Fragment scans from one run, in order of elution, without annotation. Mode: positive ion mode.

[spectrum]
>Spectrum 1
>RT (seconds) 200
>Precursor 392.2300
97.0643  16
101.0577  7
111.0312  13
113.0607  26
115.1343  15
123.1212  14
127.0832  12
131.0814  7
141.0463  6
149.1194  7
153.1440  5
157.0377  22
169.0945  9
171.1012  7
185.1496  5
262.2662  9
279.1889  6
317.1092  5
329.2287  8
332.3172  8
341.1424  11
347.2319  5
350.2100  5
356.3192  8
357.1778  24
374.2696  56
375.1750  100
383.8107  7

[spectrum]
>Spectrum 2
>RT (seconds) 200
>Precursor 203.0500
97.1329  7
111.1084  4
119.1224  4
129.0623  4
143.0434  56
145.1271  21
146.1622  4
157.1350  14
161.1176  56
162.0739  32
167.1979  6
175.1033  32
185.2197  100

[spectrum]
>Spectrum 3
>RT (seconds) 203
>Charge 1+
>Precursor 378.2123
97.1342  48
99.0784  70
101.0833  29
109.1348  9
111.1009  28
113.0985  31
115.1501  39
123.1320  26
129.0982  9
137.1241  15
141.0804  33
142.1787  10
155.1763  17
157.0916  83
159.1022  9
169.2182  9
171.1647  23
191.1986  10
203.1639  9
248.2489  48
290.2115  11
292.1420  11
315.2643  11
318.2818  24
319.2248  12
342.9859  31
360.3785  92
361.1696  100

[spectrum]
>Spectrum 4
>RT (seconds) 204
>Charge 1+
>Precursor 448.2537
97.0878  14
99.0421  17
109.0215  15
111.1417  8
113.0408  15
115.0334  18
123.1467  11
125.1147  6
131.1309  8
141.1165  12
153.1410  6
155.1213  7
157.1429  14
169.0552  24
171.0573  10
186.9962  7
204.2215  8
225.1593  6
227.1195  7
318.1763  33
371.1012  15
381.2071  9
385.2788  9
388.3154  7
403.3055  11
413.2076  34
430.3610  45
431.2479  100

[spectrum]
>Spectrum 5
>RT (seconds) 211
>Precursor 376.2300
97.1040  12
99.0531  41
101.0641  3
109.1496  4
111.0988  7
113.0409  8
115.0972  8
123.1207  7
125.0954  6
139.1298  4
141.1005  5
157.0572  47
169.0470  8
171.1151  3
215.1894  4
246.3004  4
271.2056  3
299.1897  7
301.1188  5
313.2998  5
316.2095  6
330.6549  3
331.2791  5
340.1959  4
341.2096  39
358.3586  24
359.1667  100

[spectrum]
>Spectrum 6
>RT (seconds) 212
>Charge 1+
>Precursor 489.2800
209.1925  6
255.1810  7
267.3143  5
269.1728  7
283.1960  6
285.2000  6
297.2026  7
329.2979  7
347.2466  5
359.2777  15
369.2155  6
375.2448  8
385.2542  6
391.0279  9
401.3629  13
412.3261  5
425.3938  5
426.2874  11
427.3840  5
429.2808  18
431.3437  12
443.3896  6
445.3672  7
453.5218  12
454.3614  13
471.3208  100
472.3718  48
480.9716  76

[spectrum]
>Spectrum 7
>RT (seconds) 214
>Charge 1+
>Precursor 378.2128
97.1346  31
99.0952  54
101.0935  37
111.1233  32
113.0464  38
115.0633  49
123.0202  19
131.1256  10
141.1370  28
142.0825  10
143.1891  8
155.0966  14
157.1435  63
171.1888  10
193.2405  9
231.1559  13
248.1779  45
290.2284  15
291.1124  10
304.8005  9
318.2794  16
319.2397  8
332.3242  12
333.1960  9
342.2707  12
343.1877  30
360.2474  78
361.1366  100

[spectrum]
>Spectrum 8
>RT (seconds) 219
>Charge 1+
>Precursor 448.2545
97.0627  11
99.1272  15
101.0763  6
109.0868  8
113.0560  17
115.1216  12
123.0981  11
141.1229  11
157.0746  11
169.0619  21
171.2005  5
186.9345  6
204.1559  8
229.2016  6
243.1650  8
283.1714  5
318.2935  33
371.1727  13
381.3345  7
385.2509  7
388.1776  6
397.2353  6
403.3595  10
412.3607  5
413.2577  31
429.3638  5
430.3691  29
431.2305  100

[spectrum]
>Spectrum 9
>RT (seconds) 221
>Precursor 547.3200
123.0927  8
169.1545  9
271.2528  9
303.1319  7
305.1942  7
343.3051  9
347.2980  10
357.2935  9
361.2675  7
363.1267  8
387.1950  7
417.2759  51
443.1959  7
449.0611  10
459.2724  16
470.3725  7
471.2715  8
473.2042  11
487.2185  31
489.2246  17
501.1712  10
503.2094  10
511.2985  15
512.2748  25
529.2588  100
530.2783  74
536.3527  9
538.8220  9

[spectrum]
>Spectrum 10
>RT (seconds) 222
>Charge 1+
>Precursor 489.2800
170.1487  5
193.1490  6
209.2548  6
269.2089  5
297.2411  5
298.9951  5
317.2487  7
359.2329  17
361.3790  6
369.2428  6
375.3244  5
385.2827  5
389.2133  10
391.1219  9
399.1685  5
401.3379  15
415.4177  6
426.3054  5
427.3418  6
429.4121  10
431.2205  16
443.3942  9
444.4214  7
445.2319  10
454.1904  20
471.2794  100
472.2326  54
480.8795  56

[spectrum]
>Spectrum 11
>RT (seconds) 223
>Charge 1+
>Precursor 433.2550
97.0938  12
99.0269  21
109.0820  9
111.0938  9
112.9849  18
115.1181  9
123.1044  15
125.0872  7
127.1046  7
141.1539  10
153.1394  6
157.0278  18
169.0169  10
171.0533  6
215.1899  7
304.2203  10
341.0961  6
357.2180  7
359.1868  6
367.3584  7
371.3053  8
383.2350  7
389.2980  11
398.3701  8
399.2638  35
415.3082  7
416.4174  50
417.2408  100

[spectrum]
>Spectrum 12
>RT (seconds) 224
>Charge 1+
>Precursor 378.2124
85.0888  23
97.0971  64
101.0829  55
111.0951  31
113.0576  37
115.1099  60
131.1014  13
137.1796  19
139.1246  20
141.1869  26
143.1217  8
153.1604  10
155.0683  11
157.0598  56
158.9785  17
169.0617  12
171.1537  15
179.1496  9
191.1699  14
248.1920  68
290.1590  10
318.2709  32
327.2574  10
332.3050  12
343.1281  51
360.3102  91
361.1948  100
363.2835  14

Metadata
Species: Homo sapiens
Acquired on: LTQ Velos ETD
Method: LC-MS/MS lipidomics, positive mode
Material: blood plasma
Clinical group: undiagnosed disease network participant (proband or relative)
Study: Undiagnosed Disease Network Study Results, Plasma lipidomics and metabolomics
